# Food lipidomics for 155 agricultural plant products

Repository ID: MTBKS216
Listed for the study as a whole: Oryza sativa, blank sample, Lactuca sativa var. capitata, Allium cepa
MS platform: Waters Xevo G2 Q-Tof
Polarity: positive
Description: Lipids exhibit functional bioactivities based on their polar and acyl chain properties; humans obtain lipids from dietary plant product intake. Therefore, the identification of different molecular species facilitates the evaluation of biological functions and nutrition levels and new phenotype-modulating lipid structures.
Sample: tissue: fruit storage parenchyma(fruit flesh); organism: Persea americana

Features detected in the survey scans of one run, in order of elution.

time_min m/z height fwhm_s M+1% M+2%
10.31 420.3321 7.3e2 2 - -
10.31 1143.9894 6.2e2 6 - -
10.31 103.1157 5.9e2 2 - -
10.31 696.6772 5.7e2 2 - -
10.31 901.7982 5.5e2 4 - -
10.31 964.8326 5.3e2 2 - -
10.31 890.7753 7.4e2 1 - -
10.31 397.3815 5.3e2 2 - -
10.31 1076.9786 5.3e2 3 - -
10.31 244.1919 3.5e2 9 - -
10.31 1117.9941 3.1e2 3 - -
10.32 129.1031 1.3e3 32 - -
10.32 962.8876 7.4e2 8 - -
10.32 1105.9783 5.7e2 3 - -
10.32 917.8208 4.8e2 6 - -
10.32 838.7762 4.2e2 5 - -
10.32 836.7719 3.8e2 5 - -
10.32 908.8403 3.6e2 4 - -
10.32 128.1053 3.5e2 2 - -
10.32 1060.9860 1.4e3 4 23 -
10.32 1149.8708 1.0e3 5 56 40
10.32 822.7595 4.5e2 6 - -
10.32 847.7462 4.0e2 7 - -
10.33 1058.9874 3.4e3 6 - -
10.33 477.3678 5.5e2 2 - -
10.33 1106.0140 3.9e2 4 - -
10.33 967.8090 3.3e2 5 - -
10.34 142.1244 3.5e2 7 - -
10.35 989.9289 1.2e3 7 - -
10.35 875.7815 1.0e3 6 - -
10.35 990.8356 4.0e2 5 - -
10.35 998.9186 3.4e2 4 - -
10.36 951.8341 1.3e3 7 - -
10.36 182.1882 1.2e3 3 - -
10.36 392.2771 1.1e3 5 - -
10.36 1026.9339 1.0e3 7 41 40
10.36 1025.9099 9.4e2 5 - -
10.36 846.7408 6.7e2 7 - -
10.36 1016.9051 4.5e2 6 - -
10.36 999.8906 3.2e2 5 - -
10.37 988.9015 1.7e3 6 - -
10.37 848.7667 1.6e3 15 - -
10.37 1060.0126 1.4e3 4 - -
10.37 1171.0591 1.0e3 5 49 53
10.37 824.7613 6.2e2 6 - -
10.37 919.8424 4.1e2 7 - -
10.37 416.3724 3.9e2 3 - -
10.37 1196.0310 3.8e2 4 - -
10.37 433.3238 3.7e2 5 - -
10.37 393.2904 3.7e2 7 - -
10.37 1135.9713 3.2e2 5 - -
10.37 164.9196 3.2e2 6 - -
10.39 1157.0376 1.2e3 6 - -
10.39 1131.9900 6.0e2 8 - -
10.40 1170.0201 1.0e3 4 93 -
10.40 422.3138 5.2e2 4 - -
10.40 847.7670 3.5e2 7 - -
10.41 226.1822 4.5e2 6 - -
10.41 151.0957 3.7e2 3 - -
10.41 1132.0192 9.9e2 8 - -
10.41 872.7742 8.1e2 3 - -
10.41 952.8378 7.7e2 8 - -
10.41 1157.0571 4.9e2 5 - -
10.41 421.3215 4.4e2 5 - -
10.41 1134.9930 3.6e2 4 - -
10.41 881.7590 3.6e2 2 76 -
10.42 986.9042 1.1e3 2 - -
10.42 851.7753 5.8e2 7 49 -
10.42 823.7519 5.6e2 7 - -
10.42 116.1091 5.0e2 16 - -
10.42 142.1199 4.3e2 1 - -
10.42 164.9224 3.6e2 10 - -
10.42 309.2254 3.3e2 10 - -
10.42 900.7984 6.3e2 7 - -
10.42 1170.0686 4.9e2 2 - -
10.42 967.8091 4.3e2 5 - -
10.42 416.3656 3.7e2 3 - -
10.42 917.8406 3.4e2 5 - -
10.42 229.1971 3.1e2 2 - -
10.43 878.8121 6.3e2 11 - -
10.43 822.7473 5.1e2 5 - -
10.43 1000.8992 4.1e2 4 - -
10.43 949.8670 4.0e2 2 - -
10.43 167.0343 3.7e2 6 - -
10.43 293.1780 3.2e2 2 - -
10.43 1155.0219 2.5e3 10 73 -
10.43 279.1596 7.8e2 9 - -
10.43 909.8782 5.5e2 2 - -
10.43 979.8270 5.4e2 3 - -
10.43 797.7384 3.2e2 3 - -
10.44 228.1960 2.3e3 47 - -
10.44 413.2595 5.6e2 3 - -
10.45 420.3185 2.0e3 23 - -
10.45 1014.9261 1.7e3 6 41 -
10.45 850.7811 1.6e3 11 - -
10.45 118.0866 1.6e3 3 - -
10.45 1157.0535 7.6e2 3 - -
10.45 951.8455 7.0e2 5 - -
10.45 128.1078 6.2e2 13 - -
10.45 986.8939 5.7e2 4 - -
